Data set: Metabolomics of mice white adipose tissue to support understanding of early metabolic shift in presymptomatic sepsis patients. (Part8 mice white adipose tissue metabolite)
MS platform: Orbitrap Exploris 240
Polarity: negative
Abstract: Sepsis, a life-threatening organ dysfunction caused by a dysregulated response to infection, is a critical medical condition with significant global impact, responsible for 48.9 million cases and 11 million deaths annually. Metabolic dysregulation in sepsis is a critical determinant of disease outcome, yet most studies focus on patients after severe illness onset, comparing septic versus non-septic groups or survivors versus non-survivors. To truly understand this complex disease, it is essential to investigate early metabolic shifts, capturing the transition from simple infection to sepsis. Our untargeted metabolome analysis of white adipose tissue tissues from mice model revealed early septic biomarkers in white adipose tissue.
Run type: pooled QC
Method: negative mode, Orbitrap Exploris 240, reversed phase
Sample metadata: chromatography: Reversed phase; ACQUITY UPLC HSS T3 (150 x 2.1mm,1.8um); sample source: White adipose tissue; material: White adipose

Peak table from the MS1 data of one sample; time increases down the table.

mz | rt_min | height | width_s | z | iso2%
193.839 | 1.04 | 3.2e4 | 4 | - | -
129.936 | 1.05 | 1.4e5 | 5 | - | -
226.966 | 1.05 | 7.5e4 | 4 | - | -
625.187 | 1.05 | 6.5e4 | 3 | - | -
242.943 | 1.07 | 1.2e5 | 3 | - | -
98.907 | 1.07 | 1.1e5 | 14 | - | -
100.905 | 1.07 | 4.9e4 | 4 | - | -
327.010 | 1.08 | 1.7e5 | 3 | - | -
326.903 | 1.08 | 1.7e5 | 3 | - | -
394.891 | 1.08 | 1.6e5 | 3 | - | -
258.916 | 1.08 | 1.4e5 | 3 | - | -
422.850 | 1.09 | 1.8e5 | 2 | - | -
159.869 | 1.09 | 1.7e5 | 3 | - | -
289.033 | 1.11 | 1.0e5 | 4 | - | -
136.910 | 1.11 | 8.5e4 | 4 | - | -
191.020 | 1.12 | 1.7e5 | 3 | - | -
191.995 | 1.12 | 1.6e5 | 3 | - | -
203.087 | 1.12 | 1.1e5 | 4 | - | -
166.051 | 1.12 | 6.9e4 | 131 | - | -
193.035 | 1.13 | 1.5e5 | 3 | - | -
199.821 | 1.13 | 1.3e5 | 4 | - | -
203.074 | 1.13 | 1.1e5 | 5 | - | -
129.019 | 1.13 | 7.1e4 | 5 | - | -
241.758 | 1.14 | 2.2e5 | 3 | - | -
239.760 | 1.14 | 1.3e5 | 3 | - | -
300.049 | 1.14 | 1.1e5 | 9 | - | -
180.813 | 1.14 | 1.1e5 | 2 | - | -
269.938 | 1.14 | 1.0e5 | 3 | - | -
222.811 | 1.14 | 8.9e4 | 3 | - | -
179.842 | 1.15 | 2.1e5 | 5 | - | -
177.845 | 1.15 | 2.0e5 | 4 | - | -
211.831 | 1.15 | 1.4e5 | 3 | - | -
159.854 | 1.15 | 1.1e5 | 5 | - | -
203.844 | 1.16 | 1.7e5 | 5 | - | -
181.838 | 1.16 | 1.3e5 | 5 | - | -
235.850 | 1.16 | 1.2e5 | 3 | - | -
125.036 | 1.16 | 6.4e4 | 41 | - | -
275.823 | 1.16 | 4.2e4 | 3 | - | -
129.867 | 1.18 | 1.3e5 | 5 | - | -
273.824 | 1.18 | 1.3e5 | 3 | - | -
271.827 | 1.18 | 1.2e5 | 3 | - | -
143.884 | 1.18 | 7.5e4 | 3 | - | -
127.051 | 1.19 | 1.7e5 | 3 | - | -
222.830 | 1.19 | 1.4e5 | 2 | - | -
224.827 | 1.19 | 1.3e5 | 2 | - | -
270.935 | 1.19 | 1.3e5 | 3 | - | -
219.863 | 1.19 | 1.1e5 | 3 | - | -
272.932 | 1.19 | 6.9e4 | 3 | - | -
256.822 | 1.19 | 5.5e4 | 5 | - | -
253.827 | 1.19 | 5.1e4 | 3 | - | -
143.865 | 1.20 | 1.6e5 | 3 | - | -
185.845 | 1.20 | 1.3e5 | 16 | - | -
74.025 | 1.20 | 1.2e5 | 3 | - | -
191.855 | 1.20 | 1.0e5 | 3 | - | -
207.947 | 1.20 | 5.6e4 | 2 | - | -
162.848 | 1.20 | 5.0e4 | 5 | - | -
138.860 | 1.20 | 4.6e4 | 3 | - | -
183.848 | 1.21 | 1.7e5 | 17 | - | -
131.083 | 1.21 | 1.3e5 | 3 | - | -
275.054 | 1.21 | 1.3e5 | 3 | - | -
292.072 | 1.21 | 1.0e5 | 3 | - | -
219.062 | 1.21 | 7.4e4 | 3 | - | -
177.913 | 1.21 | 5.8e4 | 4 | - | -
243.924 | 1.21 | 5.3e4 | 3 | - | -
277.051 | 1.21 | 4.6e4 | 2 | - | -
221.903 | 1.21 | 4.6e4 | 3 | - | -
175.072 | 1.21 | 3.9e4 | 3 | - | -
157.931 | 1.22 | 2.0e5 | 3 | - | -
143.952 | 1.22 | 2.0e5 | 3 | - | -
403.149 | 1.22 | 1.8e5 | 3 | - | -
185.947 | 1.22 | 1.7e5 | 3 | - | -
165.040 | 1.22 | 1.6e5 | 3 | - | -
124.991 | 1.22 | 1.4e5 | 3 | - | -
237.939 | 1.22 | 1.4e5 | 3 | - | -
102.056 | 1.22 | 1.3e5 | 3 | - | -
175.942 | 1.22 | 1.3e5 | 3 | - | -
186.934 | 1.22 | 1.0e5 | 3 | - | -
299.919 | 1.22 | 9.6e4 | 3 | - | -
189.940 | 1.22 | 9.1e4 | 3 | - | -
141.936 | 1.22 | 8.4e4 | 3 | - | -
306.887 | 1.22 | 8.3e4 | 3 | - | -
142.944 | 1.22 | 7.4e4 | 2 | - | -
101.024 | 1.22 | 5.9e4 | 5 | - | -
173.009 | 1.22 | 5.6e4 | 3 | - | -
161.045 | 1.22 | 5.2e4 | 7 | - | -
354.073 | 1.22 | 3.3e4 | 5 | - | -
205.014 | 1.23 | 2.1e5 | 3 | - | -
270.911 | 1.23 | 1.5e5 | 3 | - | -
367.105 | 1.23 | 1.4e5 | 3 | - | -
245.971 | 1.23 | 1.2e5 | 4 | - | -
300.040 | 1.23 | 1.1e5 | 3 | - | -
293.049 | 1.23 | 1.0e5 | 5 | - | -
272.908 | 1.23 | 9.9e4 | 3 | - | -
308.885 | 1.23 | 7.1e4 | 3 | - | -
152.996 | 1.23 | 6.3e4 | 3 | - | -
119.035 | 1.23 | 6.1e4 | 5 | - | -
253.050 | 1.23 | 6.0e4 | 3 | - | -
135.030 | 1.23 | 5.7e4 | 3 | - | -
113.024 | 1.23 | 5.0e4 | 3 | - | -
347.018 | 1.23 | 4.6e4 | 3 | - | -
